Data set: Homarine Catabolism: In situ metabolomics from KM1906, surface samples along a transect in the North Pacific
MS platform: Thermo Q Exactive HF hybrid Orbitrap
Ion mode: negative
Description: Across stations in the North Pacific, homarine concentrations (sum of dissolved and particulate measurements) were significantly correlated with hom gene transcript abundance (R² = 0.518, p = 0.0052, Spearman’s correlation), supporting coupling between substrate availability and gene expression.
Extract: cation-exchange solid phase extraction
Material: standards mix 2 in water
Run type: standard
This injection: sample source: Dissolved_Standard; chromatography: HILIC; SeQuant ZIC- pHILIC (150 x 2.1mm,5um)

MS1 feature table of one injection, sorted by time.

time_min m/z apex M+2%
4.27 61.017 1.7e5 -
4.27 292.192 9.3e4 -
4.29 212.236 7.2e4 -
4.31 217.836 4.4e5 -
4.31 300.871 2.5e5 -
4.31 211.912 9.9e4 -
4.31 148.062 8.1e4 -
4.31 99.044 7.5e4 -
4.32 116.933 4.2e5 -
4.32 498.837 3.9e5 -
4.32 299.875 1.6e5 -
4.32 265.148 5.3e4 -
4.34 312.871 3.8e5 -
4.34 500.977 2.6e5 -
4.34 276.799 2.5e5 -
4.34 327.907 2.0e5 -
4.34 187.133 8.3e4 -
4.34 213.186 8.3e4 -
4.34 306.769 6.7e4 -
4.35 227.830 1.3e5 -
4.35 304.771 1.3e5 -
4.35 211.882 8.3e4 -
4.35 135.035 7.8e4 -
4.37 82.040 4.4e5 -
4.37 107.035 4.3e5 -
4.37 92.024 3.8e5 -
4.37 443.644 3.0e5 -
4.37 91.029 2.1e5 -
4.37 167.057 1.2e5 -
4.37 82.029 1.1e5 -
4.37 81.045 9.5e4 -
4.37 65.997 7.5e4 -
4.38 179.997 1.9e5 -
4.38 380.714 1.4e5 -
4.38 61.017 7.9e4 -
4.40 138.940 6.2e4 -
4.40 141.937 5.3e4 -
4.41 96.959 2.6e5 -
4.41 173.118 1.3e5 -
4.41 113.060 6.9e4 -
4.43 445.642 1.7e5 -
4.43 438.808 1.0e5 -
4.43 144.045 9.5e4 -
4.43 474.286 9.2e4 -
4.45 212.017 1.4e5 -
4.45 93.017 5.4e4 -
4.46 96.976 2.2e5 -
4.46 267.093 9.9e4 -
4.46 77.968 8.9e4 -
4.46 111.936 7.7e4 -
4.46 129.018 6.9e4 -
4.46 112.998 5.6e4 -
4.48 132.056 2.2e5 -
4.48 227.077 1.2e5 -
4.48 444.643 6.7e4 -
4.49 120.056 1.5e5 -
4.49 337.331 9.9e4 -
4.49 206.163 9.8e4 -
4.51 87.008 7.8e4 -
4.52 187.999 3.6e5 -
4.52 131.070 2.7e5 -
4.52 167.016 1.3e5 -
4.52 455.097 8.8e4 -
4.54 312.095 8.1e4 -
4.57 96.976 2.4e5 -
4.57 82.029 1.2e5 -
4.57 127.075 7.3e4 -
4.57 215.083 5.5e4 -
4.58 135.043 2.8e5 -
4.58 250.996 1.7e5 -
4.58 167.016 1.2e5 -
4.58 94.029 1.1e5 -
4.60 168.022 1.8e5 -
4.60 68.013 9.4e4 -
4.60 150.066 7.0e4 -
4.60 145.086 6.4e4 -
4.61 355.026 2.2e5 -
4.61 141.000 2.0e5 -
4.63 329.086 2.2e5 -
4.63 63.961 6.2e4 -
4.64 174.055 2.2e5 -
4.64 96.976 2.1e5 -
4.64 533.187 1.3e5 -
4.66 109.941 1.8e5 -
4.66 350.072 1.1e5 -
4.66 168.050 8.9e4 -
4.66 328.064 7.7e4 -
4.66 248.080 6.7e4 -
4.67 288.072 2.8e5 -
4.67 433.115 1.8e5 -
4.67 201.113 5.8e4 -
4.70 61.998 1.9e5 -
4.70 167.017 1.8e5 -
4.70 215.128 5.9e4 -
4.75 131.070 2.2e5 -
4.75 339.983 1.5e5 -
4.75 106.980 1.0e5 -
4.75 227.992 8.8e4 -
4.75 169.017 6.9e4 -
4.76 265.944 9.8e4 -
